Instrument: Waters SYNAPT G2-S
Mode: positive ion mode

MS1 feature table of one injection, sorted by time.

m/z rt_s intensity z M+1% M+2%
369.351 962 1.1e3 - - -
308.025 962 9.4e2 - - -
445.082 962 8.5e2 - - -
209.030 962 7.8e2 - - -
824.766 965 6.9e3 1 62 18
503.105 965 5.0e3 - - -
577.517 965 3.7e3 1 44 -
505.103 965 2.0e3 1 33 -
579.533 965 1.8e3 - - -
824.783 965 1.7e3 - - -
668.612 965 1.5e3 - - -
191.001 965 9.3e2 - - -
801.625 965 9.1e2 - - -
576.505 965 6.9e2 - - -
591.531 965 6.8e2 - - -
418.033 965 6.6e2 - - -
325.986 965 5.9e2 - - -
430.088 970 5.2e3 - - -
838.782 970 3.7e3 1 58 16
504.106 970 2.8e3 - - -
223.063 970 2.5e3 - - -
371.100 970 1.5e3 - - -
475.001 970 1.1e3 - - -
432.085 970 1.1e3 - - -
605.549 970 8.7e2 - - -
252.195 970 6.3e2 - - -
457.270 970 5.9e2 - - -
313.272 970 5.8e2 - - -
737.629 970 5.8e2 - - -
354.283 970 5.6e2 - - -
294.202 970 5.1e2 - - -
180.102 970 4.2e2 - - -
297.045 974 1.3e3 - - -
696.646 974 1.2e3 1 52 -
814.618 974 9.2e2 - - -
238.180 974 7.2e2 - - -
593.547 974 6.1e2 - - -
365.277 974 5.9e2 - - -
607.386 979 8.2e2 - - -
401.236 979 5.3e2 - - -
282.207 979 4.4e2 - - -
150.112 982 1.1e3 - - -
512.413 982 1.0e3 - - -
506.101 982 8.4e2 - - -
603.541 982 6.5e2 - - -
600.460 982 6.4e2 - - -
787.582 982 5.3e2 - - -
207.119 982 5.3e2 - - -
703.501 982 4.3e2 - - -
723.507 986 1.2e3 - - -
297.217 986 1.1e3 - - -
789.616 986 1.1e3 - - -
779.145 986 7.4e2 - - -
331.208 986 5.3e2 - - -
298.047 986 5.0e2 - - -
182.173 986 4.8e2 - - -
355.216 986 4.2e2 - - -
608.376 986 3.9e2 - - -
209.171 991 3.6e3 - - -
689.191 991 1.3e3 1 51 -
745.545 991 9.7e2 - - -
186.185 991 8.4e2 - - -
233.077 991 8.2e2 - - -
210.158 991 8.0e2 - - -
701.404 991 7.8e2 - - -
764.530 991 7.4e2 - - -
693.171 991 6.9e2 - - -
549.493 991 6.8e2 - - -
391.339 991 5.0e2 - - -
369.428 991 3.5e2 - - -
209.165 994 1.9e3 - - -
831.689 994 1.8e3 - - -
788.602 994 1.1e3 - - -
242.284 994 1.0e3 - - -
615.178 994 8.0e2 - - -
251.046 994 5.9e2 - - -
221.138 994 5.8e2 - - -
279.206 994 5.6e2 - - -
607.562 994 5.5e2 - - -
207.185 994 4.5e2 - - -
132.102 994 4.0e2 - - -
222.085 999 1.0e3 - - -
608.391 999 7.3e2 - - -
540.444 999 6.9e2 - - -
381.077 999 5.1e2 - - -
551.629 1003 4.2e3 - - -
848.774 1003 7.6e2 - - -
176.107 1003 7.1e2 - - -
789.643 1003 7.0e2 - - -
290.174 1003 6.8e2 - - -
491.052 1003 6.5e2 - - -
211.180 1003 6.1e2 - - -
747.536 1003 5.5e2 - - -
614.484 1003 5.0e2 - - -
845.681 1007 1.6e3 - - -
841.673 1007 1.5e3 - - -
239.149 1007 1.0e3 - - -
358.063 1007 9.3e2 - - -
801.641 1007 9.3e2 - - -
195.122 1007 8.5e2 - - -
836.595 1007 6.4e2 - - -
773.580 1007 6.3e2 - - -
193.146 1007 4.7e2 - - -
537.164 1011 3.4e3 - - -
522.596 1011 1.7e3 - - -
519.136 1011 1.0e3 - - -
556.440 1011 9.5e2 - - -
309.187 1011 8.9e2 - - -
175.132 1011 6.6e2 - - -
267.208 1011 6.5e2 - - -
468.386 1011 5.9e2 - - -
298.187 1011 5.3e2 - - -
840.633 1011 5.2e2 - - -
328.208 1011 4.9e2 - - -
604.539 1011 4.7e2 - - -
765.215 1011 4.2e2 - - -
399.249 1015 1.4e3 - - -
614.190 1015 7.9e2 - - -
256.263 1015 7.7e2 - - -
382.253 1015 7.5e2 - - -
280.187 1015 7.5e2 - - -
820.731 1015 6.7e2 - - -
751.523 1015 6.3e2 - - -
811.758 1015 6.3e2 - - -
607.395 1015 6.3e2 - - -
223.081 1015 6.1e2 - - -
563.072 1015 5.5e2 - - -
524.472 1015 5.1e2 - - -
839.609 1015 4.9e2 - - -
802.629 1015 4.8e2 - - -
372.229 1015 4.6e2 - - -
125.071 1019 1.7e3 - - -
247.183 1019 1.7e3 - - -
764.536 1019 1.2e3 1 44 -
226.144 1019 7.2e2 - - -
180.102 1019 5.1e2 - - -
162.091 1019 5.0e2 - - -
393.306 1019 4.1e2 - - -
308.185 1023 3.8e3 - - -
133.086 1023 2.0e3 - - -
614.173 1023 1.6e3 - - -
764.214 1023 1.0e3 - - -
224.128 1023 9.5e2 - - -
546.397 1023 4.7e2 - - -
124.087 1028 1.3e3 - - -
520.331 1028 1.0e3 - - -
552.633 1028 9.8e2 - - -
786.587 1028 9.7e2 - - -
495.264 1028 8.3e2 - - -
261.195 1028 7.5e2 - - -
407.335 1028 6.2e2 - - -
839.634 1028 6.0e2 - - -
776.579 1028 4.8e2 - - -
663.624 1028 4.0e2 - - -
294.206 1031 1.7e3 1 33 -
523.599 1031 7.4e2 - - -
789.632 1031 7.4e2 - - -
746.549 1031 7.3e2 - - -
813.618 1031 7.2e2 - - -
236.200 1031 5.3e2 - - -
170.117 1031 5.2e2 - - -
340.393 1031 4.6e2 - - -
703.504 1031 4.5e2 - - -
477.302 1031 4.2e2 - - -
170.137 1036 1.1e3 - - -
801.624 1036 8.0e2 - - -
837.605 1036 7.2e2 - - -
313.274 1036 7.0e2 - - -
305.186 1036 6.8e2 - - -
732.542 1036 6.8e2 - - -
814.623 1036 6.0e2 - - -
793.702 1036 5.9e2 - - -
797.743 1036 5.6e2 - - -
269.268 1036 5.6e2 - - -
688.514 1036 5.2e2 - - -
538.488 1036 4.8e2 - - -
376.258 1036 4.1e2 - - -
227.200 1040 9.6e2 - - -
644.491 1040 7.5e2 - - -
259.283 1040 7.1e2 - - -
792.675 1040 6.7e2 - - -
103.075 1040 6.0e2 - - -
731.532 1040 5.9e2 - - -
236.165 1040 5.6e2 - - -
761.599 1040 5.6e2 - - -
437.312 1040 5.5e2 - - -
401.983 1040 5.4e2 - - -
807.718 1040 4.7e2 - - -
811.597 1040 3.9e2 - - -
614.179 1043 1.9e3 - - -
237.196 1043 1.8e3 - - -
750.521 1043 1.5e3 - - -
281.187 1043 7.6e2 - - -
427.390 1043 7.4e2 - - -
522.587 1043 6.0e2 - - -
526.427 1043 5.7e2 - - -
820.742 1043 5.6e2 - - -
343.991 1043 5.4e2 - - -
147.066 1043 4.6e2 - - -
177.112 1048 1.6e3 - - -
